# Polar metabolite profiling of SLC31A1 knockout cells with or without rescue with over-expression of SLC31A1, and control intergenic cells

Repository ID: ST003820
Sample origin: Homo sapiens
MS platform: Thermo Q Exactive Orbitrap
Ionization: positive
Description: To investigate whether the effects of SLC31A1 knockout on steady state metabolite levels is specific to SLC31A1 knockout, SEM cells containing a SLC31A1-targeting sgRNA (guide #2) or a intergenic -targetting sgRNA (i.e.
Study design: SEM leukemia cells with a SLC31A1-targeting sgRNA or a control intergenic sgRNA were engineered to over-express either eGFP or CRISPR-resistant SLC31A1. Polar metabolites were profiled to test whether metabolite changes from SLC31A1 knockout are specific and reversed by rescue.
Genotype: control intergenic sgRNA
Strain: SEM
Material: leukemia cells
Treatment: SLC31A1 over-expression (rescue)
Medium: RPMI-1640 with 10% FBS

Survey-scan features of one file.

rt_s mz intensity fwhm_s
1094 536.759 2.4e5 8
1095 388.804 3.1e6 10
1095 428.796 2.3e6 10
1095 240.886 1.3e6 11
1095 202.892 1.0e6 14
1095 450.804 7.6e5 10
1095 472.786 5.8e5 10
1095 284.876 5.7e5 13
1095 616.706 5.3e5 8
1095 512.805 5.0e5 10
1095 550.735 4.8e5 11
1095 328.866 4.8e5 11
1095 160.894 4.4e5 15
1095 468.789 3.4e5 6
1095 556.769 3.1e5 10
1095 198.923 2.6e5 27
1095 534.786 2.5e5 10
1095 412.848 2.5e5 11
1095 678.706 2.4e5 6
1095 700.689 2.4e5 8
1097 444.770 1.4e6 13
1097 366.822 1.1e6 11
1097 510.742 1.1e6 10
1097 243.981 8.2e5 24
1097 80.954 7.3e5 18
1097 526.716 6.5e5 13
1097 244.884 4.2e5 11
1097 488.760 4.0e5 13
1097 632.680 3.8e5 8
1097 362.825 3.5e5 10
1097 446.769 3.5e5 13
1097 574.805 3.0e5 10
1097 594.725 2.9e5 10
1097 252.049 2.9e5 31
1097 512.741 2.7e5 10
1097 428.821 2.6e5 13
1097 368.820 2.4e5 11
1098 404.778 1.5e6 13
1098 466.779 5.2e5 13
1098 406.776 4.2e5 13
1098 344.840 3.7e5 15
1098 566.708 3.0e5 11
1098 528.779 2.9e5 11
1098 164.898 2.9e5 18
1100 382.796 9.3e5 15
1100 340.804 6.5e5 15
1100 460.745 5.6e5 15
1100 504.735 3.1e5 13
1100 462.742 2.5e5 11
1100 444.795 2.4e5 15
1102 216.868 3.2e6 16
1102 338.806 2.3e6 15
1102 260.858 5.1e5 16
1102 384.794 2.4e5 15
1103 96.928 1.7e6 21
1103 420.752 7.6e5 16
1103 218.866 7.2e5 16
1103 232.842 7.1e5 16
1103 180.871 3.9e5 18
1103 398.770 3.9e5 15
1103 482.752 3.4e5 15
1103 542.691 3.1e5 19
1103 476.719 2.8e5 16
1103 422.750 2.7e5 16
1103 360.814 2.6e5 16
1105 354.780 9.8e5 15
1105 314.787 8.6e5 15
1105 356.778 3.3e5 15
1105 436.726 2.9e5 13
1107 88.076 1.1e6 27
1107 276.832 3.5e5 16
1107 316.786 3.2e5 15
1107 266.152 3.1e5 44
1107 251.054 2.7e5 34
1108 210.089 6.1e5 39
1110 277.095 2.9e5 33
1123 78.956 7.7e5 10
1129 129.139 3.0e6 25
1129 250.892 8.3e5 25
1129 290.884 7.6e5 30
1129 372.830 3.2e5 20
1129 412.823 2.5e5 16
1134 89.107 3.1e6 41
1134 136.062 2.3e6 25
1134 88.076 1.6e6 31
1134 356.856 3.8e5 23
1134 396.849 3.6e5 18
1139 234.918 1.2e6 44
1139 274.910 1.2e6 30
1139 168.946 6.6e5 25
1139 340.882 5.4e5 15
1139 380.875 4.4e5 11
1139 446.847 2.9e5 11
1143 129.139 2.9e6 7
1146 143.040 1.1e6 41
1152 132.102 3.1e6 48
1152 88.076 1.6e6 21
1159 144.982 9.1e5 82
1166 343.145 3.9e5 33
1169 111.092 2.8e6 74
1169 136.062 2.2e6 43
1172 88.076 1.6e6 33
